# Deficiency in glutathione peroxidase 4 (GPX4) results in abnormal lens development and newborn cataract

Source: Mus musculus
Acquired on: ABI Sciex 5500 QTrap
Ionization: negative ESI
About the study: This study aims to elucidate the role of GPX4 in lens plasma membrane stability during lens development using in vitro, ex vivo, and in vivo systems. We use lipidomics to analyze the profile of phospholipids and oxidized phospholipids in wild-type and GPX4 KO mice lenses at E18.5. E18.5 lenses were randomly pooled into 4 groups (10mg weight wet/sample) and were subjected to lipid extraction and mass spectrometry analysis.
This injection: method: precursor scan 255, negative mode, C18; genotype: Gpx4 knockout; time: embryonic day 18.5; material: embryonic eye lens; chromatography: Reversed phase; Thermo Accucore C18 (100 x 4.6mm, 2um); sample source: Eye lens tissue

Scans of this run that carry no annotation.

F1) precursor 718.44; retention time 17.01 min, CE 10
255.25 100
304.99 24
325.00 21
330.95 14
347.05 12
349.11 32
350.95 22
364.94 24
377.20 14
380.96 12
393.16 12
402.94 24
454.97 12
480.18 39
490.89 14
513.93 19
518.10 12
528.96 13
554.94 24
670.85 14
718.54 22
718.81 12

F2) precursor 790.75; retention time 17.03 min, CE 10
153.01 6
153.23 8
235.00 12
255.20 10
282.23 17
283.21 42
284.22 15
285.21 19
375.30 6
417.17 8
418.13 8
419.14 52
420.21 97
421.19 79
434.87 14
437.15 69
438.20 100
439.18 72
458.97 7
492.26 11
703.41 72
730.40 15

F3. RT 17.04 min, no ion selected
324.64 5
358.50 34
389.40 7
400.57 11
446.00 16
674.03 47
690.69 19
700.80 45
717.76 100
761.03 45
765.56 27
778.36 27
804.48 56

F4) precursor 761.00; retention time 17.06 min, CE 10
153.04 24
255.24 23
281.23 31
281.58 11
283.26 10
383.08 8
390.17 11
391.19 97
392.11 41
407.19 11
409.18 97
409.73 11
410.19 84
417.17 25
418.13 30
419.19 24
435.19 28
436.13 15
437.19 38
438.17 16
673.41 28
674.35 100

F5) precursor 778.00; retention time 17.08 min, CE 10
255.25 95
307.92 23
311.05 21
368.98 33
369.98 14
380.09 33
401.92 14
405.92 14
421.96 21
430.05 21
441.90 70
449.91 26
461.86 14
480.40 51
489.88 23
490.93 23
528.05 70
533.99 16
549.93 19
718.45 100
757.97 23
777.86 37

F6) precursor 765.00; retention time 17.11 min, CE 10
331.06 63
345.01 59
350.97 62
360.90 64
362.92 56
392.97 86
404.89 90
406.91 59
410.96 59
428.90 58
435.08 52
456.92 73
472.94 97
476.91 56
496.93 82
498.90 53
517.20 55
518.91 63
520.91 79
620.91 63
682.94 55
764.87 100

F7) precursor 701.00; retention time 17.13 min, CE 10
153.01 18
336.99 16
358.95 20
364.98 24
388.94 14
408.92 16
412.92 14
424.98 16
429.01 21
432.93 14
436.96 16
438.85 14
452.94 20
472.91 20
498.71 14
576.95 16
662.64 18
664.59 14
680.54 100
682.48 14
682.80 20
700.88 53

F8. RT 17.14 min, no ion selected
311.50 38
340.29 74
384.14 76
402.89 100
424.86 29
442.00 29
468.64 12
505.85 26
532.40 14
565.64 12
575.50 10
656.69 33
716.54 31
761.50 52
805.36 55

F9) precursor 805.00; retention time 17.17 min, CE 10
198.97 25
304.94 56
328.91 22
342.90 25
346.81 25
357.00 96
360.83 47
384.91 64
398.88 24
416.81 55
425.06 35
468.95 38
490.95 55
501.05 42
537.88 27
556.84 36
618.91 33
636.98 27
722.88 29
746.66 100
765.44 27
804.79 25

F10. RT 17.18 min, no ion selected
379.00 32
427.14 21
462.80 14
476.71 5
761.07 100

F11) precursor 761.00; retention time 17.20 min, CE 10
153.07 25
255.22 69
339.15 21
357.00 21
364.90 25
381.00 27
391.16 69
392.20 42
409.16 100
417.18 23
418.19 18
419.16 22
420.16 16
436.10 18
464.92 16
473.02 34
664.62 29
673.40 26
674.33 42
740.60 47
760.82 19
761.35 36

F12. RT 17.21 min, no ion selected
302.00 36
321.15 15
339.67 24
358.83 27
366.00 100
391.00 45
422.40 21
442.71 9
510.82 42
